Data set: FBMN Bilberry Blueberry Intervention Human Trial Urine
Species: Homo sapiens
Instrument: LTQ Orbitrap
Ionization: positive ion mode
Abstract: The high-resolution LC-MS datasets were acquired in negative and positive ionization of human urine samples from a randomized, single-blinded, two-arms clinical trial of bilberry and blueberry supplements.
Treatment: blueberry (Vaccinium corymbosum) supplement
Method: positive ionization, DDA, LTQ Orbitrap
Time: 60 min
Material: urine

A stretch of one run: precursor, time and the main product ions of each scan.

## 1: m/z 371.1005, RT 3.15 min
Other peaks (<20%): 120.1004,193.1465,193.2216,193.2430,262.8361,270.2208,343.2975,352.9461 | Main peaks (>20%): 341.0833,355.0702

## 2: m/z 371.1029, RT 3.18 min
Other peaks (<20%): 120.0946,190.9777,190.9943,193.2044,193.2228,270.2122,352.9297 | Main peaks (>20%): 336.1075,341.0945,355.0703

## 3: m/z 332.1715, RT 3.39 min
Other peaks (<20%): 135.0441,193.1231,193.1479,193.2214,262.8463,287.0826 | Main peaks (>20%): 171.0651,213.0759,255.0868,283.6848

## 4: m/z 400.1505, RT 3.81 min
Other peaks (<20%): 193.1520,193.1703,193.2104,193.2268,262.8377,270.2252,341.0405,343.2982 | Main peaks (>20%): 188.0705,205.0973

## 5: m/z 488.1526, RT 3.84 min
Other peaks (<20%): 146.0603,193.1850,262.8445,341.0476,343.3068,467.2734,474.9422 | Main peaks (>20%): 188.0707,205.0974,284.0624

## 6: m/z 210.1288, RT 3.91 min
Other peaks (<20%): 51.9194,70.9214,86.8919,120.1029,193.1437,193.1746,193.2172 | Main peaks (>20%): 191.0897,192.0956,193.1019

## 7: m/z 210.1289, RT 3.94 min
Other peaks (<20%): 70.9213,120.1223,193.1372,193.1574,193.2075,193.2245,193.2361 | Main peaks (>20%): 191.0893,192.0956,193.1020

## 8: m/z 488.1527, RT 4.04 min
Other peaks (<20%): 193.1934,262.8318,270.2441,312.1299,343.2881,474.9319 | Main peaks (>20%): 180.0879,341.0768,356.1201,467.2548

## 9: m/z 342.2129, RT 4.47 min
Other peaks (<20%): 94.9834,168.2169,193.1691,193.2177,193.2469,229.1547,262.8427,279.1450,283.1582 | Main peaks (>20%): 297.1544

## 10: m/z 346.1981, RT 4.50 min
Other peaks (<20%): 135.0795,143.1708,193.1579,193.1756,193.2475,262.8474,343.3097 | Main peaks (>20%): 201.1235,229.1183,341.0676

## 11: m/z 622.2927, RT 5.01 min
Other peaks (<20%): 262.8358,340.9535,343.2935,353.3264,409.7681,467.2571,474.9245,572.3297 | Main peaks (>20%): 341.0578,429.2326

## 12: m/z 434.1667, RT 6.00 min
Other peaks (<20%): 173.1177,181.0860,193.2359,223.0966,262.8449,341.1187,343.3044,353.3026,409.7378 | Main peaks (>20%): 241.1073

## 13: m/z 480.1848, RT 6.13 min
Other peaks (<20%): 173.1096,262.8435,341.0147,343.3044,353.2831,409.7266,467.2730,474.9444 | Main peaks (>20%): 304.1541,341.0645

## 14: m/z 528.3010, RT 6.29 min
Other peaks (<20%): 143.1769,193.1888,193.2061,262.8487,343.3184,474.8995 | Main peaks (>20%): 341.1255,467.2904,481.2302,510.2885

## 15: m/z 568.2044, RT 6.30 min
Other peaks (<20%): 193.2188,353.2876 | Main peaks (>20%): 235.0968,283.6850,341.1061,341.1399,345.1352,357.1333,359.1504,467.2829

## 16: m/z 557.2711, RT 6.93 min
Other peaks (<20%): 262.8390,341.0759,343.2994,353.2797,467.2702,474.9313 | Main peaks (>20%): 303.1960,321.2060,479.2271,497.2375

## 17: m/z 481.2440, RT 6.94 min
Other peaks (<20%): 180.1028,262.8426,303.1971,343.3055,353.2747,409.7164,467.2736,474.9283 | Main peaks (>20%): 305.2113,341.0760

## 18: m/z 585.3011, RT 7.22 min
Other peaks (<20%): 295.2066,313.2166,341.0850 | Main peaks (>20%): 301.2168,319.2270,331.2271,349.2378,489.2486,507.2586,525.2695

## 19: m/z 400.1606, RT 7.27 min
Other peaks (<20%): 224.1000,343.3082,346.1741,364.1839 | Main peaks (>20%): 207.1016,223.1696,224.1727,242.1839,341.0880,382.1944

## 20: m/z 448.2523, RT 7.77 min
Other peaks (<20%): 262.8317,337.2540,341.2130,343.2923,353.2487,409.6878,413.1799 | Main peaks (>20%): 341.1108,412.2849,430.2953

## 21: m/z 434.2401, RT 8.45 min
Other peaks (<20%): 205.1599,262.8239,319.7007,341.1164,343.2813,353.3119,359.1489,409.7577 | Main peaks (>20%): 223.1693,341.0807

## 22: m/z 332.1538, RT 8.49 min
Other peaks (<20%): 143.1685,177.0530,235.0568,250.2610,262.8255,287.0825,319.6608,319.8257 | Main peaks (>20%): 122.0268,164.0375

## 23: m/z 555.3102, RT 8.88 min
Other peaks (<20%): 231.1743,262.8329,343.2913,474.9227 | Main peaks (>20%): 189.1639,203.1795,333.2065,341.1044,426.2674,467.2596

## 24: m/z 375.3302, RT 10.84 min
Other peaks (<20%): 94.9820,211.2067,262.8441,319.6945,341.0990,341.2547,343.3040,357.1716 | Main peaks (>20%): 313.2379,341.1498

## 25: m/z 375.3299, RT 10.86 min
Other peaks (<20%): 94.9780,143.0551,211.2060,262.8302,319.6996,319.7357,343.2905,353.2592 | Main peaks (>20%): 313.2376,341.1558

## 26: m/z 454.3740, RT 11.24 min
Other peaks (<20%): 262.8336,284.9352,341.1126,341.1630,341.2114,343.2937,348.9252,353.2761,409.7162 | Main peaks (>20%): 437.3477

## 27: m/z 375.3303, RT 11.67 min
Other peaks (<20%): 94.9865,157.0186,262.8336,341.0977,343.2912,348.9758,353.2917 | Main peaks (>20%): 211.2064,313.2377,341.1559

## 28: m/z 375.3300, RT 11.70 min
Other peaks (<20%): 94.9939,173.1261,211.2058,262.8339,319.8246,343.2900,348.9348,353.3185 | Main peaks (>20%): 313.2378,341.1657

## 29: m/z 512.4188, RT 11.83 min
Other peaks (<20%): 262.8204,343.2804,353.3030,383.8254,409.7460,474.9580,480.8767 | Main peaks (>20%): 341.1779,467.2365,495.3896
